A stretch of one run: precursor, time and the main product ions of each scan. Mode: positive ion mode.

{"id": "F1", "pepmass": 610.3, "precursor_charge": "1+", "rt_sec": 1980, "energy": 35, "x": [195.1, 224.2, 236.3, 365.4, 366.3, 368.3, 369.3, 397.2, 398.3, 399.4, 436.2, 437.3, 448.3, 449.3, 450.4, 577.3, 578.4, 592.3], "rel_int": [16, 3, 7, 13, 5, 11, 3, 100, 25, 4, 12, 3, 98, 24, 4, 27, 10, 3]}

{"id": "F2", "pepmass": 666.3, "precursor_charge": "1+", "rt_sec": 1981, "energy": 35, "x": [283.1, 284.2, 285.1, 293.4, 294.3, 311.2, 437.3, 438.4, 455.1, 456.3, 473.0, 474.2, 475.5, 629.5, 647.2], "rel_int": [6, 2, 2, 31, 7, 3, 30, 10, 89, 19, 100, 14, 2, 5, 13]}

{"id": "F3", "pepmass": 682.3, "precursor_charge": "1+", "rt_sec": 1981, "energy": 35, "x": [293.3, 437.3, 455.2, 456.0, 471.8, 473.0, 474.7, 566.5, 569.3, 570.6, 571.7, 608.4, 623.7, 629.3, 646.4, 647.1, 663.9, 664.9], "rel_int": [11, 6, 39, 4, 7, 100, 3, 4, 3, 3, 7, 3, 3, 7, 6, 9, 4, 21]}

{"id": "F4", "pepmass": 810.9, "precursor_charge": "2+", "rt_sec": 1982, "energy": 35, "x": [666.1, 679.8, 680.5, 681.5, 722.7, 723.5, 727.7, 736.7, 737.6, 787.9, 788.6, 793.2, 794.1, 1065.4, 1066.5, 1164.6, 1165.5, 1221.6], "rel_int": [16, 29, 31, 6, 13, 4, 4, 100, 18, 10, 8, 5, 5, 8, 5, 20, 9, 10]}

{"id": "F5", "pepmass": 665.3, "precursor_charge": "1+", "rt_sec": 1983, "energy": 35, "x": [243.0, 257.2, 275.3, 283.2, 293.3, 311.3, 419.4, 436.5, 437.3, 455.1, 472.3, 473.1, 611.6, 628.7, 629.4, 647.1], "rel_int": [2, 2, 3, 14, 39, 4, 4, 8, 45, 100, 8, 81, 2, 3, 3, 8]}

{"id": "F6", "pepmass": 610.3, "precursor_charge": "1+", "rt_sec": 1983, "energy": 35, "x": [174.0, 195.1, 236.2, 348.4, 365.3, 366.3, 368.3, 369.3, 395.4, 397.3, 398.3, 436.3, 448.3, 449.3, 450.3, 577.3, 578.3, 592.3], "rel_int": [3, 13, 10, 3, 10, 4, 10, 3, 3, 100, 23, 15, 89, 21, 3, 21, 8, 3]}

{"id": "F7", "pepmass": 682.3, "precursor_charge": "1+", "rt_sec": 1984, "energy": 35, "x": [283.1, 293.2, 311.3, 355.3, 437.3, 454.8, 455.4, 471.3, 472.9, 551.4, 561.5, 569.5, 629.2, 646.3, 647.0, 663.3, 664.5, 665.4], "rel_int": [4, 3, 3, 3, 7, 13, 22, 6, 100, 3, 4, 4, 14, 16, 35, 7, 28, 11]}

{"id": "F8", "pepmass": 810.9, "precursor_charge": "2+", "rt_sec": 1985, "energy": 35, "x": [665.9, 666.6, 680.1, 680.9, 722.7, 727.6, 736.6, 737.6, 788.2, 789.2, 792.8, 793.8, 1065.6, 1066.6, 1164.6, 1165.6, 1221.6, 1222.6], "rel_int": [10, 12, 60, 14, 16, 7, 100, 20, 19, 6, 5, 5, 8, 5, 20, 13, 9, 8]}

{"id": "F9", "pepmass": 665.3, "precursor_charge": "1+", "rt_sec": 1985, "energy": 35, "x": [267.6, 275.3, 283.2, 285.3, 293.3, 311.1, 318.7, 355.1, 419.4, 436.8, 437.4, 455.2, 472.7, 473.3, 474.9, 589.7, 629.4, 647.0], "rel_int": [2, 5, 11, 5, 41, 5, 3, 3, 4, 5, 46, 100, 25, 49, 3, 3, 4, 11]}

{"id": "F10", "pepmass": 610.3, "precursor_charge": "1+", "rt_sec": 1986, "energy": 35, "x": [174.2, 195.1, 236.3, 336.3, 365.3, 366.4, 368.3, 397.3, 398.4, 404.4, 434.3, 436.1, 448.3, 449.3, 450.3, 577.3, 578.2, 592.3], "rel_int": [4, 14, 8, 3, 11, 5, 11, 100, 23, 3, 3, 14, 92, 25, 3, 24, 7, 5]}

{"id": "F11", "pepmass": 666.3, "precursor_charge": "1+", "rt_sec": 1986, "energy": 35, "x": [275.2, 283.1, 285.2, 293.3, 294.3, 311.2, 419.2, 437.2, 438.4, 455.2, 456.1, 473.0, 474.1, 475.0, 629.3, 630.3, 647.2, 648.2], "rel_int": [2, 11, 6, 35, 8, 4, 3, 34, 6, 99, 20, 100, 18, 2, 11, 2, 9, 4]}

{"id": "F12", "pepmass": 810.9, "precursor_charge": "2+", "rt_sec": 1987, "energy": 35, "x": [666.1, 680.1, 681.1, 722.4, 723.1, 727.8, 736.6, 737.6, 787.9, 788.6, 792.9, 793.6, 1065.5, 1066.6, 1164.6, 1165.6, 1221.6, 1222.6], "rel_int": [18, 60, 13, 8, 9, 5, 100, 18, 9, 14, 4, 7, 9, 5, 20, 13, 7, 5]}

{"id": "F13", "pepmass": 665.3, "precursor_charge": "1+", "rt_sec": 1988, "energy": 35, "x": [276.2, 283.3, 285.2, 293.3, 311.2, 419.2, 437.3, 455.1, 471.7, 472.6, 473.2, 628.4, 629.5, 646.2, 647.2], "rel_int": [3, 6, 2, 54, 4, 3, 47, 100, 3, 11, 63, 4, 10, 4, 9]}

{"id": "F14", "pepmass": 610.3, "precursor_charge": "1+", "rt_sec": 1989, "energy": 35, "x": [195.1, 236.2, 336.3, 365.3, 366.4, 368.3, 396.6, 397.3, 398.3, 399.4, 436.2, 437.4, 448.2, 449.3, 450.4, 577.3, 578.4, 592.4], "rel_int": [12, 9, 3, 11, 5, 10, 9, 100, 25, 3, 13, 3, 86, 25, 4, 22, 7, 4]}

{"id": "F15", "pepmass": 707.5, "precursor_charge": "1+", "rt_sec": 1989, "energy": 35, "x": [317.4, 364.5, 539.6, 559.5, 595.5, 596.5], "rel_int": [5, 2, 2, 2, 100, 19]}

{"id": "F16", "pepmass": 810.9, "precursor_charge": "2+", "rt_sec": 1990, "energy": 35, "x": [666.1, 680.1, 681.2, 722.6, 727.7, 736.4, 737.1, 738.0, 788.1, 788.9, 793.3, 794.3, 1065.6, 1066.5, 1164.6, 1165.6, 1221.7, 1222.6], "rel_int": [32, 100, 19, 24, 7, 92, 96, 7, 25, 9, 17, 7, 15, 7, 29, 19, 18, 11]}

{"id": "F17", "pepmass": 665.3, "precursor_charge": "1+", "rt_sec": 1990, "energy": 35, "x": [253.6, 275.3, 283.2, 293.3, 311.3, 337.2, 354.8, 419.4, 437.3, 454.1, 455.2, 471.5, 473.0, 473.9, 475.1, 629.3, 647.1], "rel_int": [3, 6, 7, 38, 3, 2, 2, 3, 35, 8, 100, 4, 80, 3, 7, 10, 14]}

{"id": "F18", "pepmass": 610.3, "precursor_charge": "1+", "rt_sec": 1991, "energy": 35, "x": [174.2, 195.1, 236.2, 365.2, 366.3, 368.3, 369.3, 395.3, 397.2, 398.3, 399.4, 434.3, 436.2, 448.3, 449.3, 450.4, 577.4, 578.4], "rel_int": [4, 16, 7, 14, 4, 9, 3, 3, 100, 23, 3, 3, 17, 88, 22, 3, 22, 8]}

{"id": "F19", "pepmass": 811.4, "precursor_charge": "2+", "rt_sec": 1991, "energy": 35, "x": [666.0, 680.1, 681.1, 722.7, 727.7, 736.4, 737.1, 738.2, 788.1, 789.1, 793.9, 1065.5, 1066.6, 1164.6, 1165.5, 1166.6, 1221.6, 1222.7], "rel_int": [25, 93, 22, 17, 15, 100, 85, 11, 26, 9, 9, 12, 11, 26, 23, 10, 17, 9]}

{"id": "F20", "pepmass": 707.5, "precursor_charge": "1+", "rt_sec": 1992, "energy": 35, "x": [317.3, 595.5, 596.6], "rel_int": [3, 100, 17]}

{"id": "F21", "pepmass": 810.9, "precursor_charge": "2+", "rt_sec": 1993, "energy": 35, "x": [666.1, 667.0, 680.1, 680.9, 722.7, 727.7, 736.6, 737.5, 738.1, 788.1, 793.7, 994.5, 1065.6, 1066.7, 1164.6, 1165.7, 1221.5, 1222.6], "rel_int": [20, 5, 53, 7, 18, 9, 100, 16, 5, 19, 9, 5, 8, 5, 19, 13, 8, 6]}

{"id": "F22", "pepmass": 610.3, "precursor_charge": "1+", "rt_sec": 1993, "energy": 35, "x": [195.1, 224.4, 236.2, 365.2, 366.2, 368.2, 395.4, 397.2, 398.3, 399.3, 434.3, 436.2, 448.3, 449.3, 450.4, 577.4, 578.4, 591.3], "rel_int": [17, 3, 9, 13, 5, 9, 3, 100, 24, 3, 4, 14, 98, 26, 5, 22, 8, 3]}

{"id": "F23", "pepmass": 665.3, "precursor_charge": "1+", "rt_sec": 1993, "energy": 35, "x": [257.4, 275.2, 282.2, 283.1, 285.3, 293.3, 437.2, 453.6, 454.6, 455.2, 456.1, 470.9, 472.4, 473.1, 629.0, 646.4, 647.2, 647.9], "rel_int": [3, 3, 2, 4, 3, 37, 32, 3, 8, 100, 5, 2, 11, 54, 9, 10, 10, 3]}

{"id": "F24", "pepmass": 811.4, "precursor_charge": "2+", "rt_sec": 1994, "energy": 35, "x": [666.2, 680.1, 681.1, 722.7, 723.6, 728.1, 736.7, 737.6, 788.1, 788.9, 793.3, 994.5, 1065.4, 1066.5, 1164.6, 1165.6, 1221.6, 1222.6], "rel_int": [16, 68, 14, 15, 5, 4, 100, 21, 20, 4, 9, 4, 10, 6, 20, 12, 8, 5]}

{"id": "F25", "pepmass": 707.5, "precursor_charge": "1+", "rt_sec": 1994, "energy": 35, "x": [317.3, 577.5, 595.5, 596.5], "rel_int": [4, 3, 100, 19]}

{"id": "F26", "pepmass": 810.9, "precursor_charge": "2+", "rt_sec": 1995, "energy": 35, "x": [666.2, 679.8, 680.6, 722.5, 723.2, 727.6, 736.7, 737.7, 788.1, 789.1, 793.2, 994.5, 1065.5, 1066.6, 1164.6, 1165.6, 1221.6, 1222.7], "rel_int": [14, 38, 38, 10, 5, 4, 100, 19, 19, 4, 6, 5, 7, 6, 19, 13, 8, 6]}

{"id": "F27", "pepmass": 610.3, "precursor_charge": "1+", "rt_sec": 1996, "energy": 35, "x": [195.2, 224.2, 236.2, 365.2, 366.2, 368.2, 396.4, 397.3, 398.3, 399.4, 434.3, 436.1, 448.3, 449.3, 450.3, 577.3, 578.3, 592.3], "rel_int": [12, 3, 10, 13, 5, 13, 8, 96, 26, 3, 4, 16, 100, 26, 5, 27, 8, 4]}

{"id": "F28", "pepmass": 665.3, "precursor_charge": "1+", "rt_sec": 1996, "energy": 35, "x": [247.5, 257.5, 275.2, 283.3, 293.3, 294.4, 354.9, 437.2, 437.9, 453.3, 454.6, 455.2, 456.5, 473.0, 530.4, 629.3, 645.7, 646.9], "rel_int": [3, 3, 8, 13, 42, 4, 6, 36, 5, 3, 6, 85, 3, 100, 3, 5, 5, 33]}

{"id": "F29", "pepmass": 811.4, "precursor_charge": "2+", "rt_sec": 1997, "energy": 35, "x": [665.9, 666.6, 679.9, 680.6, 681.6, 722.7, 736.4, 737.1, 738.1, 788.1, 793.2, 794.1, 1065.5, 1066.5, 1164.6, 1165.6, 1221.7, 1222.7], "rel_int": [18, 11, 49, 49, 9, 26, 100, 93, 7, 29, 10, 7, 10, 8, 34, 17, 11, 9]}

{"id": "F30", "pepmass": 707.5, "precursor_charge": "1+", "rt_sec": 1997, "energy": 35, "x": [317.3, 595.5, 596.6], "rel_int": [2, 100, 21]}

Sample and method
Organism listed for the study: Solanum melongena
Acquired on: LTQ-FT (Thermo Fisher Scientific)
This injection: organism: Solanum melongena; cultivar: Senryounigou; tissue: flesh of fruit
Project: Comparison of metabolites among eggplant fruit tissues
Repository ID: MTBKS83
